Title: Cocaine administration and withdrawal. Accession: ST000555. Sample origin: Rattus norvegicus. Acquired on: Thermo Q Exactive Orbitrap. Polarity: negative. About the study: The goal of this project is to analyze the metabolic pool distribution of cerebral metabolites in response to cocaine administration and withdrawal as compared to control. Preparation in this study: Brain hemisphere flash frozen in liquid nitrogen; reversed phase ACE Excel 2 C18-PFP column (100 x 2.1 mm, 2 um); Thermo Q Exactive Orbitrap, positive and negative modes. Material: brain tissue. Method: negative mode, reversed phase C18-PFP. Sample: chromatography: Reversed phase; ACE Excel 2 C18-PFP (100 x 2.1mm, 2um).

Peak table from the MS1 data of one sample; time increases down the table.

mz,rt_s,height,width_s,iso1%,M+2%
393.9,40,1.1e5,2,33,-
275.1,40,4.0e4,3,-,-
298.1,40,2.4e5,2,17,-
396.9,40,1.2e5,2,30,-
372.2,40,9.6e4,2,-,-
117.0,40,9.0e4,3,-,-
318.1,40,7.1e4,3,32,-
286.0,40,6.8e4,2,-,-
268.1,40,6.6e4,3,-,-
435.8,40,6.4e4,2,-,-
263.0,40,4.9e4,2,-,-
442.9,40,4.4e4,3,-,-
269.1,40,4.2e4,2,-,-
270.1,40,4.0e4,2,-,-
179.0,40,1.6e6,2,7,4
186.1,40,6.7e5,2,11,-
366.0,40,3.7e5,2,19,9
358.9,40,3.1e5,2,17,-
185.1,40,2.5e5,2,-,-
119.0,40,2.4e5,2,8,-
325.0,40,1.7e5,2,26,16
161.0,40,1.6e5,6,-,-
101.0,40,1.5e5,2,-,-
332.1,40,1.4e5,2,-,-
113.0,40,1.2e5,2,-,-
404.0,40,9.4e4,2,32,-
279.0,40,7.2e4,2,-,-
93.1,40,7.0e4,2,-,-
143.1,40,6.8e4,2,-,-
381.0,40,6.5e4,2,-,-
105.1,40,6.4e4,2,-,-
184.1,40,6.1e4,3,-,-
388.1,40,5.9e4,2,-,-
131.0,40,5.8e4,4,-,-
260.9,40,5.6e4,4,-,-
374.1,40,4.4e4,4,-,-
403.0,40,4.2e4,3,-,-
149.1,40,3.9e4,3,-,-
344.0,41,2.3e5,2,16,13
351.1,41,1.1e5,1,-,-
365.1,41,1.1e5,2,-,-
128.0,41,3.1e5,2,-,-
164.1,41,2.8e5,2,10,-
87.0,41,1.8e5,2,-,-
308.1,41,9.7e4,2,20,-
376.1,41,9.4e4,2,-,-
347.0,41,7.3e4,2,32,30
315.1,41,6.6e4,2,30,22
390.9,41,5.2e4,2,-,-
353.0,41,5.0e4,2,-,-
384.9,41,4.9e4,2,33,-
354.0,41,3.8e4,3,-,-
363.0,41,3.8e4,3,-,-
173.1,42,2.4e5,4,9,13
373.0,42,2.1e5,3,-,-
155.1,42,9.3e4,4,-,-
379.0,42,4.7e4,2,-,-
189.0,42,4.4e4,2,-,-
714.4,42,4.4e4,1,-,-
720.8,42,3.9e4,4,-,-
768.9,42,3.8e4,2,-,-
357.0,42,2.0e5,2,16,-
540.7,42,9.9e4,2,-,-
708.3,42,8.1e4,2,-,-
524.8,42,5.7e4,2,-,-
502.4,42,5.5e4,4,-,-
888.7,42,5.5e4,2,-,-
670.5,42,4.9e4,2,-,-
698.7,42,4.2e4,3,-,-
714.8,42,4.1e4,4,35,-
547.0,42,3.8e4,2,-,-
167.0,42,5.7e6,2,7,1
335.0,42,1.2e6,2,15,3
676.4,42,5.1e4,2,-,-
91.0,43,2.5e6,2,4,-
509.0,43,2.9e5,2,21,-
773.7,43,6.2e4,2,-,-
154.0,43,4.6e5,4,-,-
135.0,43,2.4e5,2,5,3
515.1,43,7.4e4,4,27,9
779.8,43,5.8e4,2,35,-
438.0,43,4.7e4,2,33,-
882.9,43,4.4e4,3,55,-
341.0,44,3.3e5,4,17,-
496.1,44,1.3e5,2,31,6
683.0,44,1.0e5,2,37,-
611.9,44,7.5e4,2,33,-
953.9,44,3.9e4,2,50,-
114.0,44,4.0e5,2,6,-
375.0,44,6.4e4,2,-,-
166.0,45,5.5e4,2,-,-
225.1,46,9.1e4,3,16,5
408.0,47,6.3e4,3,23,5
253.1,47,1.2e6,3,10,3
507.0,47,1.2e5,2,18,-
427.1,47,1.2e5,2,23,4
503.1,48,1.5e6,2,21,5
677.1,48,1.7e5,2,29,10
341.0,48,6.6e4,2,13,6
389.1,50,1.2e5,2,18,6
